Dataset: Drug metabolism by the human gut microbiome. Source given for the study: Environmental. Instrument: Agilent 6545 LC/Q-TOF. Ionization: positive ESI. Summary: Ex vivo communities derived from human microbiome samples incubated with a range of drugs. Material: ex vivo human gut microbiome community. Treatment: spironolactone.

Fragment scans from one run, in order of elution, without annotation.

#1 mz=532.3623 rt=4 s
mass/charge: 277.2040; 277.2189; 121.0657; 278.2236; 303.8285; 403.3412; 116.1584; 124.9091; 315.7555; 225.7942
Height: 100; 36; 20; 18; 11; 9; 8; 8; 7; 7

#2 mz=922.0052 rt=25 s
mass/charge: 922.0059; 227.9074; 565.9677; 433.9372; 678.9811; 677.9759; 433.9537; 402.9564; 545.9504; 111.8999
Height: 100; 3; 3; 2; 2; 2; 1; 1; 1; 1

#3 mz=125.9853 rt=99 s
mass/charge: 100.9593; 108.9955; 100.9692; 113.9858
Height: 100; 57; 20; 5

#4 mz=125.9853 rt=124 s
mass/charge: 101.0394; 112.0952; 109.0983; 101.0526; 112.1061; 101.0869; 109.1068; 100.1133; 101.0607
Height: 100; 72; 25; 19; 13; 7; 6; 5; 3

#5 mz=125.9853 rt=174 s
mass/charge: 100.9404; 100.9580; 121.8542; 108.0891; 100.9673
Height: 100; 30; 8; 5; 4

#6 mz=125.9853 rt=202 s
mass/charge: 100.9588; 100.9671; 102.4435; 101.3132; 105.9561
Height: 100; 30; 19; 9; 7

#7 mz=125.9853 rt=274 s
mass/charge: 107.0874; 101.9597; 107.0979; 103.5745
Height: 100; 57; 19; 16

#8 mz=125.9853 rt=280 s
mass/charge: 119.8791; 112.9345
Height: 100; 29

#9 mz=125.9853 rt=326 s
mass/charge: 107.5385; 101.6912; 103.8399
Height: 100; 64; 49

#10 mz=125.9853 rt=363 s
mass/charge: 112.1004; 113.0762; 101.0831; 108.0940
Height: 100; 49; 24; 12

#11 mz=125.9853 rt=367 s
mass/charge: 112.0992; 100.9562; 112.1317; 117.0325
Height: 100; 29; 4; 4

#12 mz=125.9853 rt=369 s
mass/charge: 112.0976; 112.1109
Height: 100; 14

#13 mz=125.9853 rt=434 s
mass/charge: 113.8066
Height: 100

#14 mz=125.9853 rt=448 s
mass/charge: 103.0591; 112.9424; 103.0726; 112.9490
Height: 100; 15; 14; 7

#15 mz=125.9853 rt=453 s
mass/charge: 100.9545; 109.0369; 123.3463; 109.0482; 111.1857; 103.7029
Height: 100; 44; 25; 18; 9; 9

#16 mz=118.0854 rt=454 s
mass/charge: 118.0869; 100.1123; 102.0894; 100.1385
Height: 100; 14; 6; 1

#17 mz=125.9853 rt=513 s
mass/charge: 100.9564; 100.9677
Height: 100; 20

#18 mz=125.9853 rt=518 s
mass/charge: 110.0792; 100.9574; 110.0880; 100.8742; 110.1094; 110.1024
Height: 100; 75; 30; 10; 6; 6

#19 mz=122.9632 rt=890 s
mass/charge: 109.9435; 122.9625; 109.9356; 107.9532; 111.9310; 109.9660
Height: 100; 63; 44; 15; 4; 4
